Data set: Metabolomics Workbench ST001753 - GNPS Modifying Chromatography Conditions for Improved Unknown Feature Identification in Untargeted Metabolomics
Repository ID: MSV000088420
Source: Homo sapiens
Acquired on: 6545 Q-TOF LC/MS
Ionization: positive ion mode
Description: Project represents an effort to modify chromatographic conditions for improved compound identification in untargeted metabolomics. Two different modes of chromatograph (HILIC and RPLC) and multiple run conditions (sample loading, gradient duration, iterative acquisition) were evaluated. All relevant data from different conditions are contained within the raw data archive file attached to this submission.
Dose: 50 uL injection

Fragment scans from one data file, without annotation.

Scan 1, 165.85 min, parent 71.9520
strong (>30%): 42.035 44.050 55.055 55.935 57.058 71.952
medium (5-30%): 41.038 43.953 55.958 56.051 62.482
weak (<5%): 53.939 56.182 57.474

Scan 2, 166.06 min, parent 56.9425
strong (>30%): 55.935 56.942 56.965
weak (<5%): 56.049

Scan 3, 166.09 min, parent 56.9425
strong (>30%): 56.942
medium (5-30%): 42.034

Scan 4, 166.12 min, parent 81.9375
strong (>30%): 40.987 51.022 55.933 79.053 81.937

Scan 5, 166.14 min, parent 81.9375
strong (>30%): 40.987 48.940 49.947 65.038 67.042
medium (5-30%): 48.964
weak (<5%): 48.990 65.070 67.078

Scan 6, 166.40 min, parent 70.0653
strong (>30%): 70.065
medium (5-30%): 43.053 53.038
weak (<5%): 42.040

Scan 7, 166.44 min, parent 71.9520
strong (>30%): 44.050 55.055 55.935 57.058 71.952
medium (5-30%): 42.034 55.956 56.049 70.064
weak (<5%): 42.254 44.012 55.246 56.086

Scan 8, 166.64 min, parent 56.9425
strong (>30%): 56.942
weak (<5%): 42.034

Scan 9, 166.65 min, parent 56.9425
strong (>30%): 56.942
weak (<5%): 42.033

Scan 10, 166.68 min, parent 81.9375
strong (>30%): 40.987
medium (5-30%): 41.040 49.988 55.931

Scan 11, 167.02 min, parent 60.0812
strong (>30%): 42.035 44.050 45.057
medium (5-30%): 43.018 60.081

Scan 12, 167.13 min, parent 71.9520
strong (>30%): 57.057
medium (5-30%): 42.034 42.101 43.019 44.050 55.054 55.934 56.049 71.952
weak (<5%): 42.164

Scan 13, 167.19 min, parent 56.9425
strong (>30%): 56.942
weak (<5%): 54.937

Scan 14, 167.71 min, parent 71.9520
strong (>30%): 42.034 55.054 57.058 71.951
medium (5-30%): 44.013 44.050 45.033 53.039 55.206 55.935 55.958 56.051

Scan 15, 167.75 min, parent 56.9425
strong (>30%): 56.943
medium (5-30%): 42.035

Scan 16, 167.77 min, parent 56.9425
strong (>30%): 55.935
medium (5-30%): 56.942 56.965
weak (<5%): 56.049

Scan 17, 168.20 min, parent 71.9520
strong (>30%): 42.034 55.054 56.049 57.057 71.952
medium (5-30%): 44.051 55.934 55.956
weak (<5%): 55.459 56.009 57.087 57.284 66.344

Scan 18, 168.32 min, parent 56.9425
strong (>30%): 56.942
medium (5-30%): 42.034

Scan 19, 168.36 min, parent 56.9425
strong (>30%): 56.942
medium (5-30%): 42.035

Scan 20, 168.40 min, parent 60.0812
strong (>30%): 44.050
medium (5-30%): 43.018 45.058 60.082
weak (<5%): 44.014

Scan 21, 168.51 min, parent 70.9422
strong (>30%): 53.939 70.942
medium (5-30%): 56.048

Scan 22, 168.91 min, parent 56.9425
strong (>30%): 56.942
weak (<5%): 42.035

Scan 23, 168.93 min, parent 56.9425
strong (>30%): 56.942
weak (<5%): 42.035

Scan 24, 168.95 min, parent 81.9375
strong (>30%): 40.987 67.040
medium (5-30%): 42.035 49.986 53.939
weak (<5%): 67.074

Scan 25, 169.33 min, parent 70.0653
strong (>30%): 70.065
medium (5-30%): 42.035 43.042 43.055 53.451 53.937
weak (<5%): 53.358

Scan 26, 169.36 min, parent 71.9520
strong (>30%): 42.035 55.054 55.935 56.050 57.058 71.951
medium (5-30%): 43.042 44.050 55.957
weak (<5%): 56.116 57.091

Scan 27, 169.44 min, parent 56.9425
strong (>30%): 56.942
medium (5-30%): 41.026

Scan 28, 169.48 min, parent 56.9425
strong (>30%): 55.935
medium (5-30%): 56.943 56.966
weak (<5%): 55.971

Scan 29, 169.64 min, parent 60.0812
strong (>30%): 44.050
medium (5-30%): 44.012 45.058 60.081
weak (<5%): 42.035 43.018

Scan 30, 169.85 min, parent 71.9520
strong (>30%): 42.034 55.055 55.934 56.051 57.058 71.952
medium (5-30%): 44.050 55.956 70.065
weak (<5%): 40.258 57.168

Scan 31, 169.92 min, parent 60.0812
strong (>30%): 44.050
medium (5-30%): 42.034 43.018 45.057 60.081

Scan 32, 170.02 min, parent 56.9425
strong (>30%): 56.942
medium (5-30%): 42.033

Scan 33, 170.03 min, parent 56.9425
strong (>30%): 56.943
weak (<5%): 42.033

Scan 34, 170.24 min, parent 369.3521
strong (>30%): 57.070 81.070 83.086 95.085 109.101 121.101 123.117 135.117 147.116 149.133 161.132 175.151 369.354
medium (5-30%): 67.053 107.086 119.085 193.193 243.212

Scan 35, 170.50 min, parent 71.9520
strong (>30%): 56.050 57.058 71.953
medium (5-30%): 42.034 44.049 53.038 55.054 55.957

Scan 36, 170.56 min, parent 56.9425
strong (>30%): 55.935 56.965
medium (5-30%): 55.956 56.942
weak (<5%): 56.048

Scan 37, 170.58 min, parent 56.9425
strong (>30%): 56.942
medium (5-30%): 42.034

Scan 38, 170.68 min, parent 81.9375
strong (>30%): 40.988

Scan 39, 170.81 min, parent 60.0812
strong (>30%): 44.050
medium (5-30%): 42.035 43.018 45.058 60.081

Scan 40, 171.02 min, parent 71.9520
strong (>30%): 42.034 55.055 55.934 55.957 56.050 57.058 71.951
medium (5-30%): 40.264 44.013 44.049 53.038 70.065
weak (<5%): 42.057 57.292

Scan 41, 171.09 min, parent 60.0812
strong (>30%): 44.050
medium (5-30%): 42.034 43.018 45.058 49.989 60.082

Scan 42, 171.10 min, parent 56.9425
strong (>30%): 56.943
medium (5-30%): 42.033

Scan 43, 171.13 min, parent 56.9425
strong (>30%): 56.942
medium (5-30%): 42.035
weak (<5%): 41.038

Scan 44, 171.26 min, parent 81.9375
strong (>30%): 49.946 53.039
medium (5-30%): 40.986 55.054

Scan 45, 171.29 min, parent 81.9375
strong (>30%): 42.035 67.043
medium (5-30%): 40.028 79.942
weak (<5%): 42.057 56.966 67.074

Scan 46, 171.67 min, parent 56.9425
strong (>30%): 55.935
medium (5-30%): 56.942 56.965
weak (<5%): 56.051 57.061

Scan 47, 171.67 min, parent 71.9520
strong (>30%): 42.034 44.050 55.054 55.934 56.050 57.058 71.952
medium (5-30%): 40.988 53.039 55.959
weak (<5%): 64.055

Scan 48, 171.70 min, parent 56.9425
strong (>30%): 56.942
medium (5-30%): 42.033

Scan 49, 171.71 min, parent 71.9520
strong (>30%): 42.034 55.055 57.057 71.953
medium (5-30%): 43.953 44.050 55.935 55.958 56.049

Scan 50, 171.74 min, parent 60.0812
strong (>30%): 43.019 44.050 45.058
medium (5-30%): 41.039 60.081

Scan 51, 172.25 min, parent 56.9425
strong (>30%): 56.942
medium (5-30%): 41.026 41.040 42.034

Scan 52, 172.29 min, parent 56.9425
strong (>30%): 56.942
medium (5-30%): 42.035

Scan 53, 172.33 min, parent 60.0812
strong (>30%): 43.019 44.050 45.058
medium (5-30%): 42.035 60.080
weak (<5%): 43.128 44.236

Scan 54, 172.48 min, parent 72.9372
strong (>30%): 55.935 72.937
medium (5-30%): 44.992
weak (<5%): 55.055 57.057

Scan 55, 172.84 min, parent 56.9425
strong (>30%): 55.934 56.942 56.965
weak (<5%): 56.049 56.070 56.994 57.044

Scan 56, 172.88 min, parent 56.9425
strong (>30%): 56.942
weak (<5%): 54.939

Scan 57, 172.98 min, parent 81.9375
strong (>30%): 40.987 55.042 80.048
medium (5-30%): 51.054 67.038 79.942

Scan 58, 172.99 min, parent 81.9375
strong (>30%): 79.055 79.943
medium (5-30%): 40.987 50.989

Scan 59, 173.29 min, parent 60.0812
strong (>30%): 44.050
medium (5-30%): 43.019 45.058 60.081
weak (<5%): 42.035 45.021

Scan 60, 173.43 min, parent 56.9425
strong (>30%): 56.943
medium (5-30%): 42.033
weak (<5%): 41.026

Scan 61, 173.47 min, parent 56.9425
strong (>30%): 55.935 56.965
medium (5-30%): 56.942
weak (<5%): 57.053 57.194

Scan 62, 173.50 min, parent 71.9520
strong (>30%): 42.034 55.054 55.935 56.050 57.058 71.952
medium (5-30%): 44.012 44.050 53.038 55.957 70.066
weak (<5%): 40.158 42.057 43.042 56.672

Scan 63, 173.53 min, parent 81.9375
strong (>30%): 40.032 41.040 67.041 80.050

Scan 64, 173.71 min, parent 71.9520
strong (>30%): 42.034 57.058 71.952
medium (5-30%): 44.050 53.038 55.055 55.957 56.049
weak (<5%): 40.186 43.305 55.935 56.244

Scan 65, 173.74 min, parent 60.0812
strong (>30%): 42.033 43.018 44.050 45.058
medium (5-30%): 60.080

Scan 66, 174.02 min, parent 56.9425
strong (>30%): 56.941
medium (5-30%): 42.033

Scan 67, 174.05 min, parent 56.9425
strong (>30%): 56.942
medium (5-30%): 42.033

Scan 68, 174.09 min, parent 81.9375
strong (>30%): 40.987 41.039 53.939 54.033

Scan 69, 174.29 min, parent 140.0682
strong (>30%): 54.947 83.930 96.079 121.953
medium (5-30%): 51.940 52.998 57.933 84.957 95.971
weak (<5%): 55.001

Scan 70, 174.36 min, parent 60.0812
strong (>30%): 44.050
medium (5-30%): 40.987 41.027 42.035 43.018 43.029 45.058 49.987
weak (<5%): 44.417

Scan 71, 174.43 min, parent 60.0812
strong (>30%): 43.018 44.050 45.057 60.081

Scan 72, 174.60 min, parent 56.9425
strong (>30%): 56.942
medium (5-30%): 42.035

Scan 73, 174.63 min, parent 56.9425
strong (>30%): 56.943
medium (5-30%): 42.034
weak (<5%): 41.027

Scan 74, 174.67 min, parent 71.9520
strong (>30%): 42.034 56.050 57.058 71.952
medium (5-30%): 41.026 55.054 55.934
weak (<5%): 55.955 57.087
